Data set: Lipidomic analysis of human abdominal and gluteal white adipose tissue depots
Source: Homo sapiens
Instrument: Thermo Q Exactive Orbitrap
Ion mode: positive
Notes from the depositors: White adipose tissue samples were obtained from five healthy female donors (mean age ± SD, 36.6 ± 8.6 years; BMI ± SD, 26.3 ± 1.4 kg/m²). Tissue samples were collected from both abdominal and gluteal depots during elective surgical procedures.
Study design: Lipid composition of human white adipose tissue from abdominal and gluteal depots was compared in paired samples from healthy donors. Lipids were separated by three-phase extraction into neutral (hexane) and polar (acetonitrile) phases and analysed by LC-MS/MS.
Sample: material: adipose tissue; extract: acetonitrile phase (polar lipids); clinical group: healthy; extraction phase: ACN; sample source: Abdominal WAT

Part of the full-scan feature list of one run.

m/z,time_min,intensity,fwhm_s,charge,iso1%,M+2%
252.0507,29.23,9.0e4,849,-,-,-
475.4158,29.23,7.1e4,321,-,-,-
336.2388,29.23,6.2e4,156,-,-,-
478.9283,29.28,9.1e4,376,-,-,-
659.5147,29.28,6.9e4,318,-,-,-
263.1648,29.28,6.4e4,40,-,-,-
473.3255,29.28,4.8e4,29,-,-,-
286.9589,29.32,2.8e5,411,-,-,-
363.2535,29.32,1.2e5,716,-,-,-
315.2537,29.32,1.0e5,809,-,-,-
478.1795,29.32,8.5e4,697,-,-,-
255.1961,29.32,7.2e4,85,-,-,-
303.2901,29.32,6.7e4,388,-,-,-
523.4731,29.32,5.5e4,13,-,-,-
774.2744,29.32,5.5e4,27,-,-,-
252.9978,29.36,1.9e5,606,-,-,-
592.5427,29.36,1.2e5,793,-,-,-
325.2377,29.36,6.7e4,254,-,-,-
300.2176,29.36,6.7e4,82,-,-,-
296.2309,29.36,5.5e4,37,-,-,-
351.2528,29.36,5.1e4,42,-,-,-
761.2215,29.36,4.9e4,42,-,-,-
558.5107,29.41,6.5e4,167,-,-,-
852.7308,29.41,6.3e4,24,-,-,-
313.1628,29.41,5.2e4,34,-,-,-
413.2385,29.41,4.9e4,13,-,-,-
604.7914,29.45,1.1e5,376,-,-,-
675.4160,29.45,8.4e4,170,-,-,-
307.1906,29.45,7.1e4,491,-,-,-
356.3893,29.45,6.5e4,185,-,-,-
409.2573,29.45,5.8e4,61,-,-,-
532.9004,29.45,5.6e4,29,-,-,-
550.5118,29.45,4.8e4,19,-,-,-
536.8038,29.50,1.3e5,414,-,-,-
313.0978,29.50,1.1e5,376,-,-,-
557.4464,29.50,8.4e4,697,-,-,-
711.8242,29.50,6.1e4,21,-,-,-
647.3850,29.54,1.3e5,710,-,-,-
638.3103,29.54,7.0e4,481,-,-,-
342.8695,29.58,2.6e5,544,-,-,-
563.8230,29.58,1.2e5,635,-,-,-
367.2469,29.58,6.4e4,40,-,-,-
657.5872,29.58,6.3e4,40,-,-,-
298.2463,29.58,6.1e4,207,-,-,-
267.2325,29.58,6.1e4,93,-,-,-
311.2950,29.58,5.0e4,34,-,-,-
411.1731,29.63,1.5e5,732,-,-,-
404.3017,29.63,9.1e4,1215,-,-,-
601.4724,29.63,6.7e4,358,-,-,-
261.1492,29.63,6.3e4,27,-,-,-
383.3165,29.67,6.2e4,265,-,-,-
585.4775,29.67,5.9e4,29,-,-,-
402.3584,29.67,5.8e4,27,-,-,-
439.8729,29.72,1.2e5,801,-,-,-
894.8106,29.72,5.3e4,40,-,-,-
332.8405,29.72,5.1e4,21,-,-,-
631.8103,29.76,1.1e5,544,-,-,-
257.1001,29.76,8.8e4,924,-,-,-
263.1648,29.76,7.1e4,11,-,-,-
518.8847,29.76,6.3e4,58,-,-,-
325.2006,29.76,6.3e4,377,-,-,-
253.1805,29.81,1.3e5,400,-,-,-
270.2798,29.81,1.2e5,384,-,-,-
299.2223,29.81,7.4e4,772,-,-,-
269.1367,29.81,6.2e4,90,-,-,-
310.2373,29.81,5.6e4,21,-,-,-
767.7852,29.85,8.0e4,265,-,-,-
295.2127,29.85,7.5e4,702,-,-,-
531.4095,29.85,6.0e4,122,-,-,-
701.7949,29.85,5.5e4,26,-,-,-
837.7372,29.89,7.0e4,50,-,-,-
450.3587,29.89,4.9e4,26,-,-,-
267.1582,29.94,8.8e4,691,-,-,-
660.2920,29.94,7.3e4,154,-,-,-
537.3961,29.94,6.5e4,42,-,-,-
907.7815,29.94,6.1e4,19,-,-,-
358.2011,29.94,5.0e4,24,-,-,-
546.8327,29.98,3.9e5,467,-,-,-
584.4746,29.98,1.8e5,1215,-,-,-
432.3329,29.98,7.6e4,825,-,-,-
336.2386,29.98,6.4e4,16,-,-,-
363.1722,29.98,6.3e4,45,-,-,-
317.3056,29.98,5.6e4,26,-,-,-
273.1855,30.03,2.4e5,629,-,-,-
427.2461,30.03,7.4e4,133,-,-,-
684.6140,30.03,6.7e4,61,-,-,-
835.7722,30.03,6.4e4,85,-,-,-
333.3353,30.03,5.8e4,29,-,-,-
399.3478,30.03,5.2e4,19,-,-,-
256.2641,30.07,1.6e5,876,-,-,-
314.2779,30.07,8.8e4,1017,-,-,-
328.2570,30.07,5.7e4,34,-,-,-
261.1491,30.07,5.7e4,45,-,-,-
855.7432,30.07,5.2e4,18,-,-,-
267.2325,30.07,5.1e4,11,-,-,-
586.8721,30.07,4.6e4,16,-,-,-
613.5612,30.11,9.0e4,905,-,-,-
335.2213,30.11,8.3e4,582,-,-,-
376.2703,30.16,1.4e5,456,-,-,-
558.5106,30.16,5.7e4,61,-,-,-
514.8763,30.20,7.3e4,74,-,-,-
329.1599,30.20,5.9e4,37,-,-,-
480.8419,30.25,2.7e5,493,-,-,-
497.4256,30.25,8.6e4,1018,-,-,-
488.3596,30.25,8.2e4,1229,-,-,-
606.7884,30.29,1.2e5,395,-,-,-
518.3705,30.29,5.0e4,24,-,-,-
905.7621,30.33,6.1e4,196,-,-,-
364.9314,30.33,4.9e4,45,-,-,-
633.8077,30.38,7.6e4,185,-,-,-
370.2958,30.38,7.4e4,984,-,-,-
532.9004,30.38,6.6e4,42,-,-,-
774.2747,30.38,5.9e4,24,-,-,-
284.9108,30.42,2.0e5,597,-,-,-
335.2566,30.42,7.6e4,414,-,-,-
350.0643,30.42,4.7e4,19,-,-,-
412.8542,30.47,3.3e5,432,-,-,-
381.2257,30.47,9.8e4,408,-,-,-
329.3614,30.47,5.5e4,16,-,-,-
442.3023,30.51,2.1e5,710,-,-,-
306.2433,30.51,7.0e4,162,-,-,-
577.5202,30.51,6.1e4,40,-,-,-
341.2688,30.51,5.7e4,64,-,-,-
330.2644,30.55,6.4e4,90,-,-,-
284.2955,30.60,3.8e5,1282,-,-,-
674.7758,30.60,9.4e4,374,-,-,-
271.1157,30.60,6.6e4,167,-,-,-
675.4161,30.60,5.9e4,42,-,-,-
267.1725,30.64,1.5e5,1338,-,-,-
288.9559,30.64,9.4e4,382,-,-,-
414.8507,30.64,5.9e4,37,-,-,-
391.3418,30.64,5.7e4,53,-,-,-
699.5976,30.64,5.6e4,24,-,-,-
553.4609,30.69,1.7e5,451,-,-,-
344.8664,30.69,1.7e5,440,-,-,-
552.1984,30.69,9.7e4,1215,-,-,-
341.0942,30.69,6.0e4,29,-,-,-
437.8763,30.73,3.1e5,1088,-,-,-
328.0122,30.73,1.4e5,603,-,-,-
298.2462,30.73,6.9e4,72,-,-,-
504.3208,30.73,6.7e4,29,-,-,-
803.5446,30.73,6.4e4,93,-,-,-
300.2175,30.73,6.0e4,40,-,-,-
265.2169,30.78,1.2e5,836,-,-,-
319.2850,30.78,1.1e5,1194,-,-,-
469.3941,30.78,1.1e5,870,-,-,-
303.2900,30.78,6.4e4,42,-,-,-
363.1722,30.78,6.4e4,69,-,-,-
684.4906,30.78,6.1e4,26,-,-,-
475.3109,30.82,8.9e4,742,-,-,-
255.1961,30.82,6.4e4,24,-,-,-
905.7617,30.82,6.3e4,29,-,-,-
527.4360,30.86,1.4e5,1244,-,-,-
575.8485,30.86,8.2e4,262,-,-,-
283.1528,30.86,6.6e4,178,-,-,-
683.6029,30.86,5.5e4,13,-,-,-
261.0774,30.91,1.7e5,342,-,-,-
263.1648,30.91,6.5e4,130,-,-,-
362.2266,30.91,6.3e4,42,-,-,-
325.2929,30.91,6.0e4,11,-,-,-
330.0091,30.95,1.4e5,659,-,-,-
356.3893,30.95,6.9e4,37,-,-,-
659.5146,30.95,6.2e4,32,-,-,-
701.2561,30.95,5.2e4,29,-,-,-
364.3429,31.04,1.0e5,1263,-,-,-
502.4113,31.04,6.8e4,95,-,-,-
367.2467,31.04,6.3e4,26,-,-,-
674.4127,31.08,1.6e5,807,-,-,-
554.4635,31.08,8.2e4,491,-,-,-
876.7381,31.08,7.5e4,278,-,-,-
383.3164,31.08,6.6e4,61,-,-,-
336.2387,31.08,6.1e4,24,-,-,-
414.8508,31.08,6.1e4,45,-,-,-
410.8573,31.13,4.9e5,624,-,-,-
740.7664,31.13,9.0e4,355,-,-,-
546.9160,31.13,8.9e4,114,-,-,-
260.9495,31.13,7.4e4,451,-,-,-
670.5635,31.13,7.3e4,85,-,-,-
350.0641,31.13,6.4e4,24,-,-,-
469.3302,31.17,2.5e5,702,-,-,-
672.5269,31.17,7.4e4,611,-,-,-
326.3425,31.17,6.2e4,111,-,-,-
429.2621,31.22,1.8e5,323,-,-,-
255.2325,31.22,1.5e5,846,-,-,-
808.7531,31.22,6.9e4,262,-,-,-
305.1731,31.22,6.7e4,74,-,-,-
293.1736,31.26,1.0e5,528,-,-,-
550.2191,31.26,9.1e4,406,-,-,-
638.3102,31.26,6.8e4,16,-,-,-
571.4619,31.31,1.2e5,1221,-,-,-
956.7554,31.31,8.2e4,146,-,-,-
307.1904,31.31,6.8e4,95,-,-,-
413.2384,31.31,5.8e4,98,-,-,-
616.8171,31.35,2.2e5,294,-,-,-
275.2588,31.35,1.7e5,878,-,-,-
269.2482,31.35,1.1e5,1263,-,-,-
699.7977,31.35,9.6e4,318,-,-,-
810.7522,31.35,7.6e4,392,-,-,-
577.5201,31.35,7.3e4,48,-,-,-
532.9002,31.35,6.5e4,90,-,-,-
325.2376,31.35,6.0e4,77,-,-,-
1024.7429,31.35,5.8e4,58,-,-,-
907.7795,31.35,5.3e4,24,-,-,-
251.1632,31.39,8.9e4,472,-,-,-
283.2268,31.39,7.5e4,854,-,-,-
353.2307,31.39,6.9e4,247,-,-,-
701.7951,31.39,5.2e4,16,-,-,-
281.2117,31.39,4.8e4,32,-,-,-
268.2125,31.44,1.1e5,1274,-,-,-
319.2253,31.44,8.6e4,632,-,-,-
678.9039,31.44,5.8e4,48,-,-,-
276.8789,31.44,5.1e4,21,-,-,-
478.8450,31.48,4.3e5,507,-,-,-
394.3025,31.53,2.3e5,846,-,-,-
522.3861,31.53,9.6e4,533,-,-,-
352.9846,31.53,8.4e4,307,-,-,-
614.9035,31.53,6.2e4,119,-,-,-
357.2043,31.53,6.0e4,146,-,-,-
310.2375,31.53,5.9e4,48,-,-,-
683.6028,31.53,5.7e4,24,-,-,-
752.7920,31.62,1.6e5,241,-,-,-
731.8441,31.62,7.2e4,16,-,-,-
818.7825,31.66,1.9e5,239,-,-,-
659.2887,31.66,1.8e5,334,-,-,-
820.7797,31.66,1.3e5,236,-,-,-
464.9125,31.66,9.6e4,323,-,-,-
408.9176,31.66,6.5e4,82,-,-,-
537.1678,31.66,6.5e4,72,-,-,-
558.5107,31.66,5.5e4,29,-,-,-
267.1210,31.66,5.3e4,21,-,-,-
336.1294,31.70,3.4e5,713,-,-,-
505.8643,31.70,2.6e5,905,-,-,-
350.9879,31.70,2.1e5,534,-,-,-
341.0942,31.70,6.6e4,72,-,-,-
425.2159,31.75,3.3e5,924,-,-,-
488.9569,31.75,1.6e5,273,-,-,-
601.4722,31.75,6.1e4,24,-,-,-
418.3496,31.75,5.4e4,29,-,-,-
646.3813,31.79,3.1e5,822,-,-,-
416.3548,31.79,9.0e4,560,-,-,-
1022.7450,31.79,8.8e4,156,-,-,-
541.4518,31.79,8.6e4,686,-,-,-
303.2900,31.79,5.9e4,35,-,-,-
679.3677,31.79,5.8e4,19,-,-,-
255.1961,31.79,5.7e4,53,-,-,-
251.0008,31.84,2.6e5,734,-,-,-
309.2049,31.84,2.2e5,972,-,-,-
570.4380,31.84,9.5e4,347,-,-,-
601.5244,31.84,6.5e4,42,-,-,-
326.3426,31.84,5.6e4,19,-,-,-
750.7951,31.88,2.4e5,257,-,-,-
337.2166,31.88,8.2e4,432,-,-,-
409.2723,31.88,7.4e4,19,-,-,-
586.8718,31.88,7.3e4,85,-,-,-
711.8239,31.88,7.0e4,19,-,-,-
269.1367,31.88,7.0e4,85,-,-,-
475.4160,31.88,6.4e4,19,-,-,-
350.0643,31.88,5.5e4,21,-,-,-
265.1420,31.88,5.1e4,11,-,-,-
864.7662,31.93,2.5e5,1037,-,-,-
866.7812,31.93,2.0e5,1007,-,-,-
284.9940,31.93,1.6e5,398,-,-,-
308.2802,31.93,1.0e5,951,-,-,-
893.8012,31.93,1.0e5,603,-,-,-
450.8967,31.93,9.4e4,292,-,-,-
862.7515,31.93,9.4e4,718,-,-,-
699.5974,31.93,6.0e4,58,-,-,-
684.6141,31.93,5.9e4,42,-,-,-
852.7315,31.93,5.5e4,24,-,-,-
348.9908,31.97,2.2e5,337,-,-,-
285.2987,31.97,8.9e4,654,-,-,-
269.1749,31.97,7.3e4,459,-,-,-
305.1730,31.97,6.3e4,26,-,-,-
573.8516,32.01,2.4e5,950,-,-,-
628.4997,32.01,1.2e5,432,-,-,-
518.8846,32.01,8.1e4,143,-,-,-
991.8050,32.01,6.7e4,19,-,-,-
313.1628,32.01,5.7e4,72,-,-,-
548.8296,32.06,2.6e5,334,-,-,-
600.4692,32.06,1.9e5,1150,-,-,-
377.3271,32.06,1.1e5,1229,-,-,-
363.1721,32.06,6.4e4,40,-,-,-
356.3894,32.06,6.3e4,21,-,-,-
325.2930,32.06,5.6e4,21,-,-,-
349.0608,32.10,2.7e5,648,-,-,-
886.7693,32.10,1.5e5,172,-,-,-
888.7673,32.10,1.3e5,228,-,-,-
836.7351,32.10,1.3e5,729,1,48,-
289.2744,32.10,1.2e5,796,-,-,-
624.9319,32.10,9.6e4,207,-,-,-
279.1807,32.10,9.2e4,1178,-,-,-
426.2191,32.10,7.9e4,323,-,-,-
436.8594,32.10,7.6e4,45,-,-,-
682.8906,32.10,6.1e4,13,-,-,-
312.2534,32.10,6.0e4,16,-,-,-
385.1550,32.15,1.8e5,659,-,-,-
385.2356,32.15,1.5e5,547,-,-,-
726.8317,32.15,6.6e4,19,-,-,-
439.3834,32.19,1.5e5,921,-,-,-
421.8894,32.19,1.2e5,260,-,-,-
425.3664,32.19,1.0e5,918,-,-,-
287.2223,32.19,9.5e4,528,-,-,-
286.9078,32.19,7.9e4,510,-,-,-
672.5269,32.19,7.7e4,27,-,-,-
670.5634,32.19,7.1e4,61,-,-,-
481.2848,32.19,6.8e4,24,-,-,-
267.1209,32.19,6.4e4,24,-,-,-
476.9052,32.19,5.4e4,24,-,-,-
614.8200,32.23,3.3e5,302,-,-,-
682.8075,32.23,2.9e5,268,-,-,-
291.2536,32.23,1.9e5,1210,-,-,-
489.8771,32.23,1.0e5,265,-,-,-
643.8363,32.23,8.3e4,228,-,-,-
879.7480,32.23,7.1e4,106,-,-,-
907.7796,32.23,6.9e4,29,-,-,-
354.8951,32.28,3.9e5,300,-,-,-
293.1966,32.28,1.4e5,1774,-,-,-
684.8046,32.32,1.8e5,268,-,-,-
672.7789,32.32,1.1e5,387,-,-,-
507.8606,32.32,8.6e4,953,-,-,-
644.4957,32.37,1.3e5,905,-,-,-
420.9690,32.37,1.1e5,292,-,-,-
513.4204,32.37,9.8e4,1223,-,-,-
742.7632,32.37,8.2e4,307,-,-,-
711.8240,32.37,6.4e4,16,-,-,-
565.8199,32.37,6.1e4,27,-,-,-
391.1081,32.41,1.9e5,646,-,-,-
455.3144,32.41,1.6e5,654,-,-,-
865.7701,32.41,1.4e5,897,-,-,-
337.2354,32.41,1.1e5,270,-,-,-
336.3115,32.41,1.1e5,1274,-,-,-
439.1513,32.41,6.6e4,85,-,-,-
270.3161,32.41,6.3e4,48,-,-,-
415.2736,32.46,3.1e5,708,-,-,-
641.8390,32.46,2.1e5,268,-,-,-
556.9445,32.46,1.3e5,225,-,-,-
954.7573,32.46,1.3e5,186,-,-,-
268.1995,32.46,1.0e5,1231,-,-,-
913.7879,32.46,9.0e4,199,-,-,-
336.2388,32.46,6.4e4,24,-,-,-
422.8827,32.50,5.5e5,286,-,-,-
490.8705,32.50,4.3e5,252,-,-,-
709.8265,32.50,1.9e5,270,-,-,-
777.8140,32.50,1.6e5,223,-,-,-
311.2571,32.50,1.2e5,878,-,-,-
493.1232,32.50,7.4e4,35,-,-,-
269.1368,32.50,6.5e4,29,-,-,-
796.7408,32.50,6.2e4,27,-,-,-
779.8114,32.50,5.7e4,16,-,-,-
340.3582,32.54,2.5e5,331,-,-,-
311.9298,32.54,1.9e5,1098,-,-,-
304.1550,32.54,1.7e5,456,-,-,-
838.7507,32.54,1.7e5,667,1,50,-
845.8013,32.54,1.3e5,207,-,-,-
891.7858,32.54,9.7e4,363,-,-,-
981.7761,32.54,9.4e4,103,-,-,-
259.1330,32.59,5.9e5,170,-,-,-
379.9173,32.59,5.4e5,225,-,-,-
651.8679,32.59,5.3e5,19,-,-,-
583.8804,32.59,5.1e5,148,-,-,-
896.7984,32.59,4.8e5,85,1,27,29
299.1108,32.59,4.8e5,265,-,-,-
365.1061,32.59,4.7e5,13,-,-,-
719.8552,32.59,4.3e5,19,-,-,-
964.7856,32.59,3.9e5,19,1,23,32
787.8425,32.59,3.7e5,16,-,-,-
365.2780,32.59,3.7e5,13,-,-,-
731.8440,32.59,3.7e5,11,-,-,-
765.8379,32.59,3.5e5,8,-,-,-
1032.7728,32.59,3.3e5,16,-,-,-
923.8159,32.59,2.5e5,13,-,-,-
830.8087,32.59,2.5e5,90,-,-,-
417.3464,32.59,2.2e5,281,-,-,-
1100.7603,32.59,2.1e5,11,-,-,-
479.2628,32.59,1.8e5,96,-,-,-
342.3738,32.59,1.6e5,427,-,-,-
281.1740,32.59,1.6e5,921,-,-,-
651.3362,32.59,1.5e5,93,-,-,-
1034.7729,32.59,1.2e5,11,-,-,-
258.1366,32.59,1.2e5,345,-,-,-
333.3352,32.59,9.7e4,117,-,-,-
289.1782,32.59,9.2e4,526,-,-,-
291.1951,32.59,8.3e4,1109,-,-,-
303.1584,32.59,8.2e4,414,-,-,-
370.2957,32.59,7.6e4,109,-,-,-
362.2264,32.59,7.5e4,74,-,-,-
679.3677,32.59,6.8e4,19,-,-,-
528.9129,32.63,5.0e5,11,-,-,-
805.3472,32.63,4.6e5,8,-,-,-
596.9004,32.63,4.5e5,11,-,-,-
1144.7843,32.63,4.5e5,8,-,-,-
907.3284,32.63,4.2e5,8,2,168,-
474.9410,32.63,4.0e5,13,-,-,-
839.3412,32.63,3.7e5,8,-,-,-
664.8876,32.63,3.5e5,11,-,-,-
392.9375,32.63,3.2e5,11,-,-,-
855.8300,32.63,3.1e5,13,-,-,-
833.8253,32.63,3.0e5,11,-,-,-
867.8188,32.63,3.0e5,11,-,-,-
732.8752,32.63,2.9e5,13,-,-,-
